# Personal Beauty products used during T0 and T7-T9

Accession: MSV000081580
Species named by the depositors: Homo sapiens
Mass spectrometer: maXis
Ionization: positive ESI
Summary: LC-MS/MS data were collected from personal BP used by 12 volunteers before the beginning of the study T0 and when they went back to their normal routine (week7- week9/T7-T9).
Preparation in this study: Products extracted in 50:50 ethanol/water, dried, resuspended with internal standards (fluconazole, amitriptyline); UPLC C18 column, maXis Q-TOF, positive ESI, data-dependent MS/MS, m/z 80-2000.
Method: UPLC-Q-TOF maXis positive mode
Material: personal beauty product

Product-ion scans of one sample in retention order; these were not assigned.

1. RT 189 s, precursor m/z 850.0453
strong (>30%): 309.010 431.943 552.160 554.985 638.510 675.981 677.026 766.990 802.473 808.000 808.995 850.053
medium (5-30%): 236.969 332.095 355.173 452.931 468.850 552.697 574.967 691.054 725.949 809.070

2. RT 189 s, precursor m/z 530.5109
strong (>30%): 95.012 133.085 140.996 177.117 215.019 259.051 273.107 283.169 293.073 325.054 391.940 399.163 426.879 429.260 436.772 450.793 471.937 485.761 491.082 511.030 516.514 520.030

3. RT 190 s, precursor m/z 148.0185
strong (>30%): 88.978 130.007 148.019
medium (5-30%): 78.995 97.005 116.964 128.949 130.967 131.067 131.945

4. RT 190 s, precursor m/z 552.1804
strong (>30%): 85.097 115.960 118.994 261.029 295.087 317.954 408.001 421.066 423.067 451.997 462.253 470.271 491.214 501.220 510.199 519.151 526.989 527.483 531.500 532.008 533.945 538.520

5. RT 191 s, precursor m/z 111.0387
strong (>30%): 82.997 87.003 88.022 96.008 99.012
medium (5-30%): 83.091 111.040

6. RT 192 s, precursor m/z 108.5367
strong (>30%): 87.003 88.010 89.510 97.513 98.511
medium (5-30%): 89.937 106.254

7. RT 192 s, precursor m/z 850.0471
strong (>30%): 807.995 850.043
medium (5-30%): 236.963 299.926 400.964 421.193 438.915 449.975 502.737 563.952 579.437 581.061 656.015 663.895 691.064 694.020 710.960 753.970 758.743 791.306 807.742 808.994

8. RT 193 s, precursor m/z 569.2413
strong (>30%): 205.014 233.059 250.914 276.155 391.090 425.127 464.118 469.819 470.789 472.257 472.752 480.740 491.236 491.787 514.483 518.169 523.233 536.989 541.010 548.043 548.974 550.083

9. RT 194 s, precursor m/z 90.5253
strong (>30%): 79.016 88.023 88.521

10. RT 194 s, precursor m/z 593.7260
strong (>30%): 284.170 331.042 331.216 494.266 494.765 534.243 539.434 542.736 545.235
medium (5-30%): 175.051 283.056 287.174 308.019 368.670 430.076 441.279 454.269 495.281 542.282 547.256 554.021 591.187

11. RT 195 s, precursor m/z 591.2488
strong (>30%): 133.085 144.077 491.791 494.273 494.777 495.274 542.225 545.232 545.749
medium (5-30%): 175.054 303.112 311.086 319.857 462.963 470.121 472.278 491.197 495.772 498.192 534.257 542.736 567.271

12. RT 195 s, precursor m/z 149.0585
strong (>30%): 105.036 106.991 130.008 130.038 131.930 132.004 132.050 149.059

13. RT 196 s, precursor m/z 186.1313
strong (>30%): 75.020 93.067 99.068 113.969 118.942 121.032 138.035 143.997 145.100 159.012 162.020 163.009 163.115 181.118
medium (5-30%): 146.115 164.125 169.986 173.087

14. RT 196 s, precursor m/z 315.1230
strong (>30%): 149.060 313.208
medium (5-30%): 140.070 141.928 157.116 164.028 166.028 183.120 204.917 210.178 215.077 225.107 229.091 237.931 240.123 256.090 275.089 295.310 297.243 313.183

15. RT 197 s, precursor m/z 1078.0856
strong (>30%): 154.096 157.083 158.088
medium (5-30%): 159.063 355.926 429.870 539.037 570.476 587.124 623.539 627.014 657.966 675.702 736.512 748.804 791.127 844.688 858.955 955.965 963.547 990.690 1031.677

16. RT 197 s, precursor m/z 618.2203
strong (>30%): 177.109 246.926 283.012 337.109 373.945 482.254 489.212 521.514 524.278 527.286 527.793 533.256 555.238 558.254 567.251 567.759 582.346 615.706 618.216
medium (5-30%): 414.969 523.272 549.072

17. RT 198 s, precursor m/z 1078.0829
strong (>30%): 157.082
medium (5-30%): 97.085 158.089 263.160 293.171 470.862 486.879 504.847 623.013 629.151 647.989 680.740 728.796 811.934 874.811 910.470 917.803 922.041 943.974 944.976 1004.491 1050.606

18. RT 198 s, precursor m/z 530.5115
strong (>30%): 107.067 212.105 215.025 221.137 229.956 250.012 258.990 261.042 263.024 281.980 299.072 374.033 375.003 375.946 432.851 448.428 456.089 469.246
medium (5-30%): 289.027 309.346 498.489

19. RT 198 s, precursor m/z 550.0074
strong (>30%): 115.958 159.008 251.079 273.827 298.674 299.939 405.207 421.013 447.263 470.972 477.094 483.923 498.715 518.576 519.519 526.980 527.017 527.505 527.990 531.510 531.554 531.994

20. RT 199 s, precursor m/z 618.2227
strong (>30%): 89.059 144.072 166.092 172.964 217.105 227.095 268.928 319.942 333.953 353.055 357.071 421.229 442.082 531.252 531.504 533.091 535.820 538.794 553.230 593.974 616.204 618.229

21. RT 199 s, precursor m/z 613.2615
strong (>30%): 168.863 177.109 187.030 225.155 243.120 244.051 276.935 337.114 350.892 409.170 497.242 512.019 513.796 516.289 527.263 533.338 533.499 533.830 535.324 564.741 573.114 611.274

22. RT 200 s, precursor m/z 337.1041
strong (>30%): 87.044 117.093 127.036 157.086 179.003 219.057 241.940 248.851 301.021 319.189 321.854 337.104
medium (5-30%): 97.990 163.080 197.026 217.070 235.054 236.000 255.022 272.953 301.063 335.215

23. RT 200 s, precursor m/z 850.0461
strong (>30%): 175.989 227.922 299.919 807.992
medium (5-30%): 242.965 248.913 380.892 388.856 411.337 543.941 543.992 675.956 700.945 723.022 747.918 749.027 753.070 766.110 775.265 809.993 810.033 850.058

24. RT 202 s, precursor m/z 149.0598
strong (>30%): 116.972 130.006 147.078 149.062
medium (5-30%): 106.997

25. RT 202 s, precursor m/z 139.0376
strong (>30%): 114.973 116.980 123.042

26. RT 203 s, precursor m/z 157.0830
strong (>30%): 87.076 97.989 105.038 116.972 157.082

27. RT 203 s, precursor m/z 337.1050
strong (>30%): 337.105
medium (5-30%): 157.082 160.990 192.165 231.060 238.029 251.243 254.004 256.049 270.129 292.971 303.112 313.211 314.906 318.277 328.883
weak (<5%): 138.010

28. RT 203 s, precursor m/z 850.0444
strong (>30%): 276.981 317.940 341.916 441.985 548.043 655.969 675.981 675.999 744.312 808.003
medium (5-30%): 164.959 212.911 245.946 326.824 328.962 431.950 501.000 602.977 643.872 724.011 728.109 770.672

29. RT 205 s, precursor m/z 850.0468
strong (>30%): 267.899 311.184 388.986 452.931 465.327 563.966 576.269 583.978 607.060 611.333 807.999 808.996 818.120
medium (5-30%): 328.962 333.082 393.216 471.967 510.159 523.959 592.924 664.909 675.973

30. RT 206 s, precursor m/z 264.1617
strong (>30%): 187.104 205.131 219.063 241.094 248.036
medium (5-30%): 164.915 201.060 205.855 206.037 218.969 238.960 242.934 243.030 248.139

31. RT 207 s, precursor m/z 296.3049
strong (>30%): 140.144 296.306
medium (5-30%): 117.093 141.147 151.114 165.163 176.971 180.009 183.186 191.023 198.074 198.769 214.902 218.085 219.055 236.034 257.192 257.254
weak (<5%): 241.140

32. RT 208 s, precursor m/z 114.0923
strong (>30%): 114.091
medium (5-30%): 90.020 98.097
weak (<5%): 90.996

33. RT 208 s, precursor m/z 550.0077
strong (>30%): 92.950 175.989 215.109 231.910 292.953 313.204 325.122 333.005 348.041 389.111 508.019 519.029 522.604 526.991 531.004 531.497 546.048
medium (5-30%): 89.057 281.085 365.151 492.157 530.509

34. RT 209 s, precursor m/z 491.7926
strong (>30%): 114.081 117.091 146.098 177.111 207.051 243.152 283.062 313.010 392.971 436.207 437.013 455.448 457.211 457.856
medium (5-30%): 319.014 380.004 384.989 408.061 483.271 483.761 485.284 489.356

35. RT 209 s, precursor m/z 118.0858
strong (>30%): 118.085
medium (5-30%): 108.704

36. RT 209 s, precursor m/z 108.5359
strong (>30%): 96.009
medium (5-30%): 85.898 86.007 87.001 91.015 98.014

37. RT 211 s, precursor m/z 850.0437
strong (>30%): 251.930 387.247 543.830 790.009 807.994 850.047
medium (5-30%): 187.098 265.017 283.912 289.145 331.266 388.982 451.976 453.113 502.955 512.784 569.109 655.969 669.829 733.639 773.025 847.741

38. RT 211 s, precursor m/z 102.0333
strong (>30%): 79.016 88.023 90.526 97.030 99.531
medium (5-30%): 81.520 89.647 92.403 94.135

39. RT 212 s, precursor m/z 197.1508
strong (>30%): 197.152
medium (5-30%): 83.086 87.026 97.105 98.107 111.122 126.976 133.089 134.939 139.041 154.965 156.978 157.161 158.163 174.983 181.123

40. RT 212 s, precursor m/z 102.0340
strong (>30%): 79.017 80.020 85.064 88.026 97.029

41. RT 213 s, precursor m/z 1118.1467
strong (>30%): 140.080 194.033 197.077 197.161 277.140 321.256 446.078 612.730 740.759 785.601 943.990 944.998 968.898 1006.849 1072.974
medium (5-30%): 198.158 622.815 647.028 681.830 724.899 756.948 848.598

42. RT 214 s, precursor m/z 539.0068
strong (>30%): 133.094 221.137 230.082 237.965 243.154 262.953 300.946 321.120 342.251 344.874 395.482 395.979 449.789 462.873 478.785 486.550 498.488 498.986 499.523 507.501 510.004 514.208

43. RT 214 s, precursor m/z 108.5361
strong (>30%): 98.512
medium (5-30%): 87.002 89.506 90.947 97.517

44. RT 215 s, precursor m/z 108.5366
strong (>30%): 78.000 87.004 90.947 90.970 96.011 97.031 98.012

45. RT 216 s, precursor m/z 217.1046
strong (>30%): 105.031 123.044 133.925 173.050 177.882 217.104
medium (5-30%): 195.020

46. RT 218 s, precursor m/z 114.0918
strong (>30%): 114.090
medium (5-30%): 78.075 90.018

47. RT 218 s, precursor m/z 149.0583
strong (>30%): 106.941 115.018 127.049 132.006 149.059

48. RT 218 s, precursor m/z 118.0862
strong (>30%): 107.520 118.088
medium (5-30%): 102.704 105.264

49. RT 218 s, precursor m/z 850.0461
strong (>30%): 807.995
medium (5-30%): 269.013 311.096 337.957 357.965 376.991 388.076 499.115 552.010 568.848 581.089 583.978 640.914 654.900 660.043 675.957 695.987 775.176 778.917 802.056 809.984 847.312

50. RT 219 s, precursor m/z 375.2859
strong (>30%): 99.070 112.071 207.140 238.063 272.224 273.233 274.232 337.110 357.213 375.290
medium (5-30%): 149.059 150.092 155.902 191.945 196.165 205.136 209.985 211.197 226.194 275.154 287.053 313.204

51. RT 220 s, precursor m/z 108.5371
strong (>30%): 87.003 98.010
medium (5-30%): 96.003

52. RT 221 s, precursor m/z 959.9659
strong (>30%): 688.036 790.003 959.974
medium (5-30%): 329.157 392.755 399.914 445.134 506.994 518.997 535.103 666.233 684.838 728.071 732.148 758.913 770.038 826.003 829.108 830.597 902.008 941.014 957.964

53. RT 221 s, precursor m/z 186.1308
strong (>30%): 84.082 121.113 125.991 126.054 127.090 128.964 144.005 145.106 162.004 163.114 164.118 167.105 169.067 181.125 181.946
medium (5-30%): 133.025 146.108

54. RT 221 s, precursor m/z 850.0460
strong (>30%): 337.109 338.938 426.912 807.998
medium (5-30%): 226.996 227.925 281.139 292.964 391.924 394.423 431.950 502.585 548.057 548.769 583.983 624.935 643.110 655.979 675.997 678.807 758.420 760.425

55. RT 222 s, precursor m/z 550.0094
strong (>30%): 160.992 224.979 268.000 401.956 423.444 426.743 518.998 526.999 531.494 540.501
medium (5-30%): 103.071 115.956 225.862 299.922 348.249 407.038 502.786 514.077 526.019 527.509 528.026 530.482

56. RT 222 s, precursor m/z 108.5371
strong (>30%): 87.007 89.504 98.510

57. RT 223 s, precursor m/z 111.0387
strong (>30%): 77.995 87.005 88.023 98.010 99.014
medium (5-30%): 96.009

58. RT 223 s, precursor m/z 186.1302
strong (>30%): 77.006 93.067 99.066 128.964 133.974 145.112 146.023 159.970 163.115 164.112 175.841 181.125 186.134
medium (5-30%): 103.035 108.907 127.092 127.112 129.968 130.009

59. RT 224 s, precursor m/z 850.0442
strong (>30%): 173.969 228.908 238.956 259.950 320.938 382.271 389.994 460.186 523.946 562.466 580.467 614.818 620.916 639.068 659.007 675.985 730.347 788.713 802.456 808.000 847.936 850.048

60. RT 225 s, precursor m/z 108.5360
strong (>30%): 86.003 87.005 98.012

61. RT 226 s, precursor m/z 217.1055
strong (>30%): 112.991 158.988 171.036 176.947 193.073 217.109
medium (5-30%): 182.115

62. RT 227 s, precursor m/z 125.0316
strong (>30%): 84.044 84.959 104.030 106.004 125.034

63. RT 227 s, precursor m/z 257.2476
strong (>30%): 80.972 88.073 97.064 117.087 164.077 169.090 189.160 198.083 214.113 217.879 230.086 239.147 244.147 257.251
